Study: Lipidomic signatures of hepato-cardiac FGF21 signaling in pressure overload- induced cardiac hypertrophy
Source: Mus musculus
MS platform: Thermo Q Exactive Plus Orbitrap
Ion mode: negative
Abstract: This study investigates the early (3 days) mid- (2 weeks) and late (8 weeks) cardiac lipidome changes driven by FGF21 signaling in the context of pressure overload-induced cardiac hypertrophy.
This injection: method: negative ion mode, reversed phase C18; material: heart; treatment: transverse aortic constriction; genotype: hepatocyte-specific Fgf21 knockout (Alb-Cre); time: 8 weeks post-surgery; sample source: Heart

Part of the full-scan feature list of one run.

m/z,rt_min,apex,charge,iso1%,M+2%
182.8555,9.14,1.8e5,-,-,-
214.8457,9.14,1.4e5,-,-,-
208.8484,9.14,1.1e5,-,-,-
381.0197,9.14,7.6e4,-,-,-
591.0474,9.14,7.4e4,-,-,-
810.5669,9.14,6.9e4,-,-,-
503.0158,9.14,6.1e4,-,-,-
481.3325,9.14,6.0e4,-,-,-
182.8605,9.15,2.2e5,-,-,-
209.8490,9.15,2.1e5,-,-,-
763.5697,9.15,1.5e5,-,-,-
236.9789,9.15,6.2e4,-,-,-
209.8798,9.16,5.9e4,-,-,-
202.9929,9.18,8.3e4,-,-,-
203.8774,9.18,7.3e4,-,-,-
970.4366,9.18,7.1e4,-,-,-
245.0041,9.18,6.2e4,-,-,-
941.4854,9.19,1.7e5,1,48,-
584.5266,9.19,1.2e5,1,43,-
302.8654,9.19,6.8e4,-,-,-
206.8783,9.19,6.7e4,-,-,-
762.5667,9.20,3.7e5,-,-,-
247.8238,9.20,9.0e4,-,-,-
176.0706,9.20,6.7e4,-,-,-
905.4403,9.20,5.9e4,-,-,-
821.5906,9.22,8.5e4,-,-,-
356.9993,9.22,8.0e4,-,-,-
389.0061,9.22,7.1e4,-,-,-
332.8560,9.24,1.2e5,-,-,-
162.8873,9.24,8.1e4,-,-,-
940.4866,9.24,6.4e4,-,-,-
336.8563,9.25,3.9e5,-,-,-
158.8919,9.25,3.3e5,-,-,-
245.8243,9.25,2.8e5,-,-,-
333.8567,9.25,2.4e5,-,-,-
248.8257,9.25,2.4e5,-,-,-
258.9008,9.25,2.1e5,-,-,-
330.8577,9.25,1.9e5,-,-,-
304.8661,9.25,8.6e4,-,-,-
339.0086,9.25,7.2e4,-,-,-
212.9974,9.25,7.1e4,-,-,-
371.0151,9.25,6.3e4,-,-,-
641.0448,9.25,5.9e4,-,-,-
792.5766,9.27,3.5e5,1,50,-
201.8582,9.27,3.4e5,-,-,-
334.8556,9.27,3.0e5,-,-,-
242.8233,9.27,2.9e5,-,-,-
198.9035,9.27,2.3e5,-,-,-
198.8636,9.27,1.5e5,-,-,-
820.5866,9.27,1.4e5,-,-,-
236.9300,9.27,1.2e5,-,-,-
216.8532,9.27,1.1e5,-,-,-
212.9102,9.27,1.0e5,-,-,-
215.8454,9.27,7.8e4,-,-,-
240.9112,9.27,7.1e4,-,-,-
171.8843,9.27,6.8e4,-,-,-
241.8252,9.27,6.5e4,-,-,-
338.8581,9.28,1.6e5,-,-,-
335.8568,9.28,1.6e5,-,-,-
243.9058,9.28,1.5e5,-,-,-
217.8777,9.28,1.2e5,-,-,-
818.5723,9.28,1.2e5,1,72,-
218.8773,9.28,1.1e5,-,-,-
234.9292,9.28,9.4e4,-,-,-
840.6191,9.28,8.4e4,-,-,-
233.9303,9.28,7.9e4,-,-,-
365.0247,9.28,7.4e4,-,-,-
349.8173,9.28,6.5e4,-,-,-
301.8664,9.28,6.1e4,-,-,-
203.9402,9.30,2.0e5,-,-,-
227.9066,9.30,1.1e5,-,-,-
319.0025,9.30,6.5e4,-,-,-
868.6085,9.31,2.1e5,1,63,-
183.9162,9.31,1.3e5,-,-,-
202.8565,9.31,8.5e4,-,-,-
230.9313,9.31,7.0e4,-,-,-
200.8504,9.32,9.8e4,-,-,-
166.0862,9.32,7.7e4,-,-,-
341.8579,9.32,6.6e4,-,-,-
228.9053,9.32,6.1e4,-,-,-
359.8462,9.33,9.3e4,-,-,-
850.5616,9.33,8.0e4,-,-,-
226.9087,9.33,6.9e4,-,-,-
161.8883,9.33,6.7e4,-,-,-
172.8886,9.33,6.5e4,-,-,-
178.8873,9.34,1.2e5,-,-,-
1143.8507,9.35,7.3e4,-,-,-
183.8551,9.35,6.6e4,-,-,-
342.8557,9.36,9.3e4,-,-,-
178.8576,9.37,1.2e5,-,-,-
844.5958,9.37,1.2e5,-,-,-
834.6033,9.37,9.9e4,-,-,-
180.9724,9.37,6.1e4,-,-,-
259.0010,9.39,8.7e4,-,-,-
353.0245,9.39,7.5e4,-,-,-
712.5295,9.40,2.5e5,1,47,-
820.6009,9.40,1.1e5,-,-,-
230.9880,9.40,6.4e4,-,-,-
218.1293,9.41,7.5e4,-,-,-
483.0455,9.41,6.9e4,-,-,-
395.0152,9.41,6.6e4,-,-,-
810.5282,9.42,9.2e4,1,49,-
519.0271,9.43,7.2e4,-,-,-
367.0040,9.43,6.7e4,-,-,-
251.1400,9.43,6.6e4,-,-,-
176.8581,9.45,1.4e5,-,-,-
589.0320,9.45,6.0e4,-,-,-
178.8577,9.47,3.4e5,-,-,-
210.8476,9.47,2.2e5,-,-,-
209.8490,9.47,2.0e5,-,-,-
177.8589,9.48,3.9e5,-,-,-
917.4207,9.48,1.6e5,-,-,-
914.4217,9.48,1.6e5,-,-,-
1486.0850,9.48,1.1e5,1,118,58
214.8457,9.48,1.1e5,-,-,-
858.4609,9.48,1.0e5,-,-,-
766.5894,9.48,7.3e4,-,-,-
709.6473,9.48,7.3e4,-,-,-
309.1747,9.48,7.0e4,-,-,-
643.0410,9.48,6.9e4,-,-,-
920.4203,9.51,3.0e5,1,36,46
918.4214,9.51,2.5e5,1,62,-
182.8605,9.51,1.9e5,-,-,-
892.4712,9.51,1.6e5,-,-,-
916.4201,9.51,1.3e5,-,-,-
629.0255,9.51,7.7e4,-,-,-
545.0255,9.51,7.7e4,-,-,-
701.5844,9.51,7.6e4,-,-,-
169.0071,9.51,6.9e4,-,-,-
1045.8614,9.51,6.8e4,-,-,-
495.0288,9.51,6.3e4,-,-,-
803.0734,9.51,6.0e4,-,-,-
607.0416,9.51,6.0e4,-,-,-
839.6003,9.52,1.4e5,-,-,-
267.0097,9.52,8.7e4,-,-,-
625.0501,9.52,8.5e4,-,-,-
413.0257,9.52,7.6e4,-,-,-
285.0004,9.53,8.8e4,-,-,-
213.8463,9.53,7.9e4,-,-,-
843.5356,9.55,1.3e5,-,-,-
550.5112,9.55,6.9e4,-,-,-
653.0446,9.55,6.2e4,-,-,-
493.0495,9.55,6.0e4,-,-,-
746.6150,9.56,4.0e5,1,35,-
729.6162,9.56,3.7e5,1,53,19
872.4763,9.56,3.6e5,1,56,-
725.6422,9.56,3.1e5,-,-,-
1028.8702,9.56,3.1e5,1,29,-
922.4761,9.56,2.7e5,-,-,-
474.2864,9.56,1.0e5,-,-,-
1326.0717,9.56,9.8e4,-,-,-
859.6171,9.56,9.4e4,-,-,-
381.0197,9.56,9.3e4,-,-,-
265.0106,9.56,8.2e4,-,-,-
915.4250,9.56,8.1e4,-,-,-
577.0318,9.56,7.9e4,-,-,-
327.2334,9.56,7.5e4,-,-,-
775.2507,9.56,6.9e4,-,-,-
619.0415,9.56,6.8e4,-,-,-
675.0474,9.56,6.6e4,-,-,-
659.0358,9.56,6.1e4,-,-,-
174.8598,9.57,3.6e5,-,-,-
182.8555,9.57,1.8e5,-,-,-
179.8559,9.57,1.8e5,-,-,-
1141.8442,9.57,1.6e5,-,-,-
850.4695,9.57,9.9e4,-,-,-
293.1794,9.57,7.8e4,-,-,-
431.0163,9.57,7.4e4,-,-,-
539.0351,9.57,7.3e4,-,-,-
349.0134,9.57,7.0e4,-,-,-
353.2011,9.57,6.5e4,-,-,-
451.0029,9.57,6.2e4,-,-,-
609.0384,9.57,6.1e4,-,-,-
773.8369,9.57,6.0e4,-,-,-
212.8486,9.59,2.9e5,-,-,-
159.9744,9.59,2.8e5,-,-,-
842.5329,9.59,2.4e5,-,-,-
838.5968,9.59,2.3e5,-,-,-
650.4466,9.59,1.5e5,-,-,-
489.0386,9.59,6.0e4,-,-,-
683.0356,9.59,5.9e4,-,-,-
780.5546,9.60,2.8e5,1,59,-
550.5213,9.60,2.0e5,1,36,-
586.4979,9.60,1.8e5,-,-,-
176.8583,9.60,1.6e5,-,-,-
1327.0752,9.60,1.3e5,-,-,-
180.8548,9.60,1.2e5,-,-,-
559.0409,9.60,1.0e5,-,-,-
1132.7335,9.60,1.0e5,-,-,-
701.5842,9.60,1.0e5,-,-,-
211.8462,9.60,7.9e4,-,-,-
1007.8981,9.60,7.9e4,-,-,-
181.0859,9.60,5.9e4,-,-,-
182.8605,9.62,2.1e5,-,-,-
1142.8474,9.62,1.7e5,-,-,-
726.6455,9.62,1.7e5,-,-,-
208.8482,9.62,1.1e5,-,-,-
1044.8573,9.62,6.8e4,-,-,-
445.0319,9.62,6.5e4,-,-,-
595.0226,9.62,5.9e4,-,-,-
